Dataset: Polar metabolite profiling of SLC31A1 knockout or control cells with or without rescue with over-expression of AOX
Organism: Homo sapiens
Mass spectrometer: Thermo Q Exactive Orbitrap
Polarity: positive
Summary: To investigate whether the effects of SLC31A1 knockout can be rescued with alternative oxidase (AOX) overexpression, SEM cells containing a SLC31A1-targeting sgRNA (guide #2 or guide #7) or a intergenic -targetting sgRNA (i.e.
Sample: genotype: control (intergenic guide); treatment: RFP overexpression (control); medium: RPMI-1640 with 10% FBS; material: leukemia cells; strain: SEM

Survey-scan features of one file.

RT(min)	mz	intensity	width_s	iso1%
1.63	774.592	1.4e6	27	44
1.63	772.613	8.8e5	36	59
1.63	862.618	7.4e5	22	58
1.63	118.065	6.8e5	10	-
1.63	800.609	6.6e5	18	48
1.63	798.592	5.5e5	15	51
1.63	692.552	5.5e5	16	49
1.66	171.138	7.1e5	16	-
1.66	530.288	5.2e5	12	28
1.68	184.073	7.8e5	24	-
1.73	703.569	8.4e6	19	41
1.73	701.551	9.4e5	13	55
1.73	720.583	6.5e5	40	45
1.73	309.226	5.9e5	13	15
1.73	675.536	4.6e5	13	46
1.73	78.174	4.0e5	19	-
1.76	524.371	1.6e6	13	30
1.76	522.355	5.3e5	12	24
1.78	176.071	8.8e5	37	-
1.81	251.185	8.6e5	33	13
1.83	496.339	7.2e5	13	25
1.93	774.629	5.5e5	58	58
2.05	83.060	1.1e6	176	-
2.08	459.067	1.5e6	24	25
2.10	228.196	1.9e6	58	-
2.15	264.078	6.9e5	37	-
2.18	335.105	2.2e6	37	-
2.18	160.043	1.7e6	40	6
2.23	226.180	2.0e6	43	-
2.25	244.190	1.1e6	43	16
2.25	813.678	4.3e5	66	-
2.28	348.063	5.3e5	39	15
2.38	167.081	4.9e6	5	-
2.40	184.060	4.6e5	26	-
2.45	167.081	1.1e7	6	-
2.45	239.066	3.6e6	24	10
2.45	192.159	1.9e6	30	9
2.45	239.149	1.3e6	26	10
2.45	238.082	1.2e6	30	10
2.50	431.035	5.7e5	26	20
2.53	138.091	5.9e5	33	-
2.55	195.123	4.6e6	32	8
2.55	114.091	4.5e5	35	-
2.58	323.086	4.6e5	26	16
2.60	167.081	1.3e7	23	9
2.60	149.071	1.4e6	66	-
2.60	121.076	1.4e6	30	6
2.60	366.074	1.2e6	26	16
2.68	166.098	2.1e6	5	-
2.73	144.982	1.0e6	32	-
2.73	417.020	8.3e5	27	21
2.76	168.123	4.7e5	33	-
2.78	151.096	1.4e6	32	8
2.78	190.098	5.1e5	51	12
2.83	155.082	1.3e6	25	8
2.83	123.055	1.1e6	25	7
2.83	256.093	7.4e5	27	12
2.98	102.055	5.0e5	36	-
3.01	482.905	4.5e5	28	16
3.03	166.097	4.0e6	36	9
3.13	466.906	1.7e6	21	17
3.13	878.871	1.5e6	15	35
3.16	137.071	8.8e5	18	9
3.16	139.087	7.9e5	15	7
3.18	450.932	4.5e6	21	17
3.18	289.091	2.7e6	18	12
3.18	127.039	2.3e6	18	7
3.18	873.915	2.2e6	16	35
3.18	101.071	9.1e5	18	-
3.20	185.092	3.2e7	22	9
3.20	477.949	1.5e6	49	16
3.20	290.087	4.2e5	15	-
3.23	201.087	5.3e5	15	8
3.28	170.081	1.8e6	15	9
3.30	195.076	4.2e5	64	11
3.35	113.071	9.0e5	15	6
3.45	232.154	1.4e6	25	11
3.50	186.076	6.0e5	40	9
3.50	231.097	4.1e5	24	10
3.57	445.977	3.2e7	68	17
3.57	410.939	6.5e5	65	-
3.65	257.077	1.7e7	62	11
3.65	213.087	8.6e5	68	-
3.67	172.060	7.8e5	21	7
3.67	841.941	5.4e5	52	36
3.75	180.087	3.0e6	37	6
3.84	343.112	2.3e6	41	-
3.89	130.050	4.5e5	21	7
3.99	143.082	1.9e6	22	7
4.04	136.062	1.9e6	19	7
4.16	289.055	5.6e6	21	12
4.19	117.085	5.9e5	15	4
4.21	114.066	1.0e6	12	-
4.41	120.081	5.1e5	7	-
4.44	148.060	1.2e6	43	6
4.51	89.996	5.5e5	22	-
4.53	809.973	1.4e7	73	34
4.58	120.066	5.3e5	46	4
4.58	413.982	4.6e5	77	-
4.63	201.087	5.1e5	46	11
4.66	166.086	4.9e6	27	10
4.68	176.113	6.9e6	27	-
4.68	129.105	3.7e6	27	-
4.68	120.081	1.8e6	27	7
4.68	175.110	5.4e5	25	-
4.71	83.060	8.8e5	27	-
4.76	88.076	4.8e5	13	4
4.81	202.071	9.2e5	25	9
4.83	413.993	4.9e5	7	-
4.88	130.159	4.7e5	21	-
5.00	414.004	4.4e7	86	18
5.03	220.118	3.0e6	86	10
5.03	129.105	1.6e6	24	-
5.03	173.092	1.6e6	31	7
5.03	120.081	7.7e5	22	-
5.03	378.967	6.0e5	80	-
5.08	353.115	7.9e5	19	19
5.08	89.997	4.1e5	18	-
5.15	86.096	1.2e6	7	-
5.20	415.097	1.0e6	22	-
5.23	166.086	1.3e6	34	-
5.25	192.087	1.3e6	40	8
5.27	301.048	1.6e6	27	11
5.32	132.102	1.2e7	31	7
5.32	139.119	7.1e6	31	-
5.32	86.096	2.2e6	10	-
5.47	245.065	7.9e5	37	-
5.52	204.123	1.8e6	25	11
5.52	263.076	1.8e6	40	12
5.62	118.086	2.0e7	10	-
5.64	102.055	8.0e6	12	-
5.69	118.086	2.2e7	6	6
5.69	132.102	1.4e7	6	8
5.69	231.097	1.1e6	44	9
5.72	139.119	8.8e6	6	-
5.77	86.096	4.1e6	27	5
5.77	92.110	1.7e6	27	-
5.82	185.092	4.0e6	61	9
5.87	133.032	8.3e5	7	-
5.87	72.044	4.0e5	38	-
5.89	90.055	4.3e5	35	-
5.91	84.044	6.2e5	37	-
5.91	138.076	5.9e5	37	-
5.94	516.037	4.7e5	41	23
5.96	120.065	1.9e7	40	-
5.96	133.032	1.5e6	6	-
5.96	143.081	1.2e6	35	-
5.99	102.055	2.3e7	6	0
5.99	103.058	1.0e6	34	10
6.01	203.103	5.8e6	25	9
6.01	188.071	2.2e6	21	12
6.01	548.010	9.1e5	24	23
6.06	83.060	1.2e6	135	-
6.09	156.072	8.2e6	19	-
6.09	150.058	4.2e6	22	7
6.09	138.049	2.6e6	25	-
6.09	133.032	1.8e6	13	6
6.09	119.082	7.3e5	32	5
6.09	158.068	4.2e5	21	-
6.18	102.055	1.8e7	18	-
6.21	141.066	6.8e5	18	8
6.21	159.076	5.5e5	19	8
6.48	351.009	5.1e5	40	-
6.56	102.055	6.7e6	6	-
6.56	134.081	1.4e6	21	6
6.66	814.929	1.4e6	78	-
6.66	418.960	1.3e6	70	-
6.71	158.154	8.3e5	22	11
6.73	121.069	8.0e5	27	14
6.73	815.932	5.4e5	58	-
6.73	203.139	4.7e5	19	10
6.78	165.051	6.1e5	28	-
6.83	222.097	9.5e6	21	9
6.83	273.072	5.4e5	12	-
6.83	245.076	5.1e5	13	8
6.85	257.077	3.7e6	15	11
6.85	157.061	9.2e5	13	5
6.85	139.050	8.0e5	15	8
6.85	276.071	6.2e5	13	10
6.85	130.050	5.2e5	15	-
6.88	118.086	4.4e6	10	5
6.88	303.081	1.2e6	13	11
6.88	387.102	5.4e5	19	15
6.90	275.087	3.6e6	31	12
6.90	124.100	3.1e6	12	-
6.90	117.074	1.9e6	4	-
6.90	77.091	7.5e5	15	-
6.90	88.112	6.0e5	19	-
6.90	72.081	5.2e5	15	-
6.93	170.092	1.7e6	19	7
6.95	184.060	9.6e5	18	9
6.95	322.076	5.7e5	87	16
6.95	124.087	4.8e5	25	-
6.98	202.071	1.5e6	21	9
7.00	156.102	4.8e5	18	12
7.03	116.074	7.0e5	9	-
7.03	115.039	6.4e5	7	-
7.05	70.065	2.7e6	16	6
7.08	116.071	1.0e8	12	6
7.08	122.084	1.4e7	18	-
7.08	378.138	9.6e6	15	15
7.08	384.152	1.0e6	15	13
7.08	321.128	5.8e5	25	14
7.08	230.186	5.5e5	21	13
7.08	121.081	4.9e5	16	-
7.10	245.065	1.0e7	24	11
7.10	115.039	8.5e5	16	7
7.10	75.075	7.0e5	16	-
7.13	263.076	3.5e7	24	12
7.13	116.067	6.2e5	15	-
7.15	285.058	1.5e6	27	15
7.15	145.099	6.1e5	4	-
7.20	221.113	1.9e6	46	-
7.20	227.055	6.2e5	25	11
7.25	444.149	8.3e5	13	20
7.28	192.108	1.1e7	15	-
7.28	182.081	8.8e6	15	9
7.28	136.076	2.7e6	7	9
7.28	174.085	2.5e6	13	-
7.28	145.100	2.3e6	15	-
7.28	165.055	2.2e6	15	10
7.28	262.092	1.5e6	19	-
7.28	130.068	9.3e5	13	-
7.28	454.176	8.5e5	13	12
7.28	123.044	7.7e5	15	9
7.28	191.105	6.2e5	12	-
7.28	127.076	6.0e5	13	-
7.28	225.072	5.3e5	60	-
7.28	197.044	5.0e5	27	-
7.28	156.075	4.2e5	13	-
7.30	256.093	2.4e6	18	11
7.30	189.087	2.3e6	15	8
7.30	171.076	1.1e6	15	7
7.30	382.133	9.6e5	51	-
7.35	136.076	1.7e6	9	-
7.40	122.081	3.3e6	15	5
7.40	206.102	5.8e5	21	9
7.48	230.027	5.6e5	67	-
7.53	280.102	6.3e5	52	11
7.53	234.097	4.9e5	100	-
7.58	162.112	6.4e6	14	8
7.58	156.029	4.7e5	40	-
7.63	146.118	2.3e6	17	6
7.63	274.103	1.7e6	33	11
7.63	248.076	4.8e5	54	12
7.68	329.061	4.9e5	14	16
7.78	249.108	2.1e6	27	9
7.80	175.108	1.3e6	15	8
7.80	252.108	8.8e5	51	10
7.85	203.066	6.1e6	13	8
7.85	185.056	2.4e6	13	8
7.85	167.045	1.1e6	13	22
7.85	137.035	8.4e5	12	6
7.88	214.071	1.9e6	15	11
7.90	166.053	4.1e6	12	6
7.90	294.082	1.9e6	36	-
7.90	276.071	8.7e5	36	-
7.90	198.089	7.7e5	12	7
7.90	172.067	6.9e5	13	-
7.90	243.047	6.8e5	16	-
7.90	164.055	4.5e5	64	-
7.93	323.011	1.2e6	16	-
7.93	247.092	1.0e6	33	-
7.93	298.093	5.9e5	12	-
7.93	319.004	4.6e5	15	15
7.93	192.041	4.5e5	22	-
7.95	472.109	6.2e5	10	18
7.95	303.049	5.6e5	10	-
7.98	204.087	1.1e6	27	9
8.00	192.050	5.4e7	22	7
8.00	247.058	4.9e6	12	8
8.00	212.095	3.0e6	75	-
8.00	713.061	2.3e6	10	6
8.00	711.064	1.8e6	10	6
8.00	232.081	1.8e6	37	10
8.00	236.076	1.8e6	16	11
8.00	202.035	1.2e6	12	7
8.00	217.082	1.1e6	12	7
8.00	438.099	1.1e6	10	14
8.00	717.056	1.1e6	10	-
8.00	269.040	1.0e6	10	6
8.00	709.067	9.2e5	10	-
8.00	74.096	9.0e5	103	-
8.00	171.113	6.8e5	259	-
8.00	244.081	5.2e5	16	-
8.00	392.118	4.9e5	33	17
8.00	719.053	4.1e5	10	-
8.00	155.045	4.0e5	36	-
8.03	397.072	1.1e6	19	17
8.03	357.080	1.0e6	21	17
8.03	174.040	9.9e5	28	7
8.03	338.049	7.0e5	10	-
8.03	340.046	5.5e5	10	-
8.07	220.081	8.1e5	61	9
8.10	250.092	5.3e6	39	10
8.10	235.092	6.3e5	13	-
8.10	166.071	5.2e5	40	-
8.10	173.056	4.3e5	78	-
8.12	319.076	9.7e5	12	13
8.20	277.102	5.5e5	19	9
8.22	165.087	2.5e6	22	5
8.22	291.068	5.6e5	18	11
8.25	332.075	6.3e5	12	-
8.27	219.098	2.9e6	17	9
8.27	265.103	4.5e5	24	-
8.32	201.087	4.6e5	18	-
8.35	266.087	7.4e5	34	11
8.37	375.091	9.4e5	37	-
8.37	415.083	8.2e5	15	17
8.37	215.066	6.2e5	13	-
8.40	233.077	2.4e6	13	8
8.42	120.066	1.2e7	13	4
8.42	192.087	1.1e6	16	-
8.45	125.076	3.2e6	12	-
8.45	74.060	1.0e6	12	-
8.45	104.107	6.6e5	6	-
8.52	132.066	8.6e7	15	0
8.52	156.077	1.0e7	21	6
8.52	133.069	5.4e6	15	2
8.52	86.060	1.9e6	15	3
8.52	90.055	9.8e5	4	-
8.52	114.055	5.8e5	15	-
8.52	164.085	5.2e5	19	-
8.52	110.071	4.9e5	21	-
8.55	165.088	1.3e7	22	-
8.55	118.079	1.3e6	12	-
8.55	293.086	4.2e5	39	15
8.57	441.162	1.7e7	12	21
8.57	355.067	5.8e5	15	-
8.60	132.076	1.4e7	10	5
8.62	280.092	5.0e5	9	-
8.65	247.092	9.9e5	13	9
8.65	83.060	9.7e5	115	-
8.65	666.130	5.4e5	15	26
8.67	258.110	1.1e8	15	9
8.67	104.107	5.3e6	21	6
8.67	90.055	5.2e6	13	4
8.67	118.079	1.1e6	12	-
8.67	129.066	5.4e5	13	-
8.70	94.062	1.6e6	10	-
8.70	130.050	1.2e6	6	-
8.70	184.073	8.8e5	15	-
8.70	125.000	6.2e5	9	-
8.70	430.107	4.8e5	18	15
8.70	368.098	4.3e5	10	-
8.72	293.098	3.3e6	21	11
8.72	102.055	1.6e6	43	-
8.72	357.080	6.7e5	15	-
8.72	345.055	6.6e5	21	12
8.72	291.069	4.2e5	16	-
8.72	373.053	4.1e5	9	-
8.72	232.043	4.1e5	15	-
8.75	251.036	8.9e5	10	-
8.75	322.076	5.1e5	18	-
8.75	275.076	4.2e5	34	-
8.77	126.022	1.7e7	13	2
8.77	167.048	8.4e5	13	-
8.77	351.009	5.3e5	13	21
8.80	361.056	4.8e6	19	14
8.80	334.089	3.2e6	35	11
8.80	378.082	1.9e6	21	19
8.80	360.060	1.2e6	21	-
8.80	323.094	8.8e5	15	-
8.80	174.040	8.7e5	16	9
8.80	129.018	6.4e5	18	-
8.80	168.011	6.2e5	13	-
8.80	368.081	5.2e5	16	-
8.80	377.086	4.6e5	21	-
8.82	177.039	3.9e6	18	8
8.82	210.061	6.7e5	22	-
8.82	141.018	6.1e5	19	-
8.82	204.044	5.2e5	22	-
8.82	382.042	4.8e5	19	-
8.85	266.087	5.5e6	12	10
8.85	110.027	2.4e6	12	-
8.85	383.038	1.9e6	21	16
8.85	335.081	1.0e6	37	-
8.85	194.066	8.8e5	19	-
8.85	236.076	7.0e5	12	-
8.85	278.086	6.3e5	22	-
8.85	166.071	5.1e5	27	-
8.85	248.076	4.1e5	19	-
8.87	348.069	8.9e7	10	11
8.87	333.085	2.7e7	37	-
8.87	170.058	2.4e7	12	4
8.87	136.061	5.4e6	12	5
8.87	265.103	9.1e5	22	-
8.87	426.047	8.4e5	12	14
8.87	276.071	7.3e5	35	-
8.87	97.028	6.8e5	12	-
8.87	416.067	4.0e5	28	36
8.90	233.077	2.4e6	13	10
8.90	232.081	1.4e6	13	8
8.90	209.077	4.7e5	15	-
8.92	84.044	5.9e6	6	4
8.92	532.088	5.2e5	12	25
8.92	146.092	4.7e5	16	17
8.92	130.010	4.2e5	6	-
8.94	101.071	2.2e6	7	-
8.94	433.093	7.4e5	27	19
